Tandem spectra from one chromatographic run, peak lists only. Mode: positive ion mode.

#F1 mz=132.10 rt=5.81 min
55.9328	52
62.9269	164
71.9293	263
72.9301	147
72.9376	265
73.9370	474
89.9379	327
90.9046	999
90.9420	263
90.9534	66
90.9824	131
103.9614	70
113.9545	221
132.1025	238

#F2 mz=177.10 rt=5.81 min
55.9341	217
72.9352	99
78.0444	34
96.9627	152
118.9398	126
135.9253	90
149.0235	999
159.0829	49

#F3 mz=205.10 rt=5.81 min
55.0166	233
91.0551	225
101.0210	999
101.0610	316
117.0622	340
118.0593	85
118.0716	85
142.0699	281
144.0800	189
146.0618	142
170.0687	205
188.0663	808

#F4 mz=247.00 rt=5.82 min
210.8663	999

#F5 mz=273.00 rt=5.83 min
84.0790	715
130.0500	659
156.0777	241
168.1377	999

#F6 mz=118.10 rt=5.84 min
55.9331	150
58.0654	999
59.0729	283
71.9276	192
72.9353	478
76.9277	36
89.9400	230

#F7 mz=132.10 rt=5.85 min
51.0212	60
55.9330	165
56.9394	111
62.9283	119
71.9281	181
72.9316	72
72.9369	183
73.9377	219
77.0448	111
89.9397	289
90.9020	999
90.9417	377
102.9550	85

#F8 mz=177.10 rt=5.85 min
55.9331	157
65.0383	148
72.9363	426
94.9052	204
96.9576	336
117.9328	199
135.9176	184
149.0206	999
160.0732	266

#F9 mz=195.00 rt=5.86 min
135.0747	198
149.0892	312
163.0768	545
177.0929	999

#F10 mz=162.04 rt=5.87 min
56.9404	53
61.0114	55
70.0656	275
72.9360	20
73.0292	999
82.0108	96
102.0869	47
116.0701	336
133.9145	81
144.0666	56

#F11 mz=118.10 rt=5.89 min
55.9345	153
56.0462	28
58.0649	999
59.0732	299
59.9291	51
71.9287	120
72.9376	494
76.9319	65
89.9398	83
99.9510	25

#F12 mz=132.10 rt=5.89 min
55.9342	318
55.9436	52
62.9287	115
71.9294	188
72.9267	80
72.9338	190
72.9411	325
73.9379	251
77.0394	62
89.9418	177
90.0532	44
90.9031	999
90.9396	78
113.9555	50

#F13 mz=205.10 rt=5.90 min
77.0384	999
87.0981	531
91.0548	996
136.1041	221
146.0608	459
149.0236	463
170.0532	247

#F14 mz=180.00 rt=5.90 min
180.1034	999

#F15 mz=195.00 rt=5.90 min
55.9346	206
77.0353	181
79.0527	92
91.0526	328
91.0660	262
114.9711	221
131.0825	236
135.0423	80
135.0790	999
136.0469	762
149.0942	756
163.0790	615
177.0856	188
177.0965	183

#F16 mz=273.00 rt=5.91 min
55.9378	153
114.0475	382
142.0565	999
159.0822	644
159.0920	193
172.9341	134
185.9999	286

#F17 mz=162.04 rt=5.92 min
57.9340	37
70.0671	170
73.0284	999
89.0347	55
98.9627	58
116.0701	432
117.0592	42

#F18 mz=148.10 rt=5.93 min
61.9291	999
120.0810	928

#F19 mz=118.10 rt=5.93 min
55.0552	24
55.9348	139
57.9363	37
58.0647	999
59.0728	327
59.9318	46
71.9287	157
72.9367	612
76.9331	28
89.9381	122

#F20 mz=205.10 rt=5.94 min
84.0175	534
91.0565	556
118.0642	792
143.0720	349
146.0582	176
149.0166	889
163.9733	559
188.0738	999

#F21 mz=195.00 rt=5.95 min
79.0516	80
91.0532	86
93.0644	87
131.0877	311
135.1140	999
136.0455	739

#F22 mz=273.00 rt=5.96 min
201.1066	999
214.9961	688

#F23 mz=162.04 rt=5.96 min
70.0630	221
73.0278	999
82.0149	71
116.0695	266

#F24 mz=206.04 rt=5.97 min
73.0281	999

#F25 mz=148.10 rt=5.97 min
61.9244	181
62.9335	122
64.9289	124
66.0346	125
77.0374	202
103.0547	999
120.0817	476
130.0225	175
148.1010	124

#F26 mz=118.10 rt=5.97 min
55.9341	197
56.9413	21
58.0640	999
59.0729	303
59.9306	29
71.9283	318
72.9365	712
76.9307	84
89.9413	180
99.9317	38

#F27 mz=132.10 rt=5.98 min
55.0517	35
55.9333	66
55.9381	35
56.9317	36
56.9418	48
62.9292	50
71.9273	74
72.9382	41
73.9362	54
86.0955	667
89.9405	75
90.9036	999
102.9585	112
132.0983	172

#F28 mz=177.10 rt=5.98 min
55.9332	717
65.0393	416
72.9392	598
77.0407	324
90.9029	141
94.9040	359
96.9612	363
117.9315	484
121.0324	162
135.9307	516
149.0239	999
158.9670	93

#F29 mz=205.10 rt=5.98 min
118.0630	165
130.9252	999
146.0602	872
149.0318	185
159.0168	287
160.0429	192
171.9476	199
188.0725	104
205.0994	435

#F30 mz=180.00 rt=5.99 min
108.0853	999

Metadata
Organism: Mus musculus
Instrument: ABI Sciex 5600 TripleTOF
Preparation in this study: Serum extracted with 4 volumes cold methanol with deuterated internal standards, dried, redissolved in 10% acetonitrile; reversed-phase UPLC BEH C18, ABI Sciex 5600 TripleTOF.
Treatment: none (chow diet)
Genotype: Ahr knockout (Ahr-/-)
Material: serum
Dataset: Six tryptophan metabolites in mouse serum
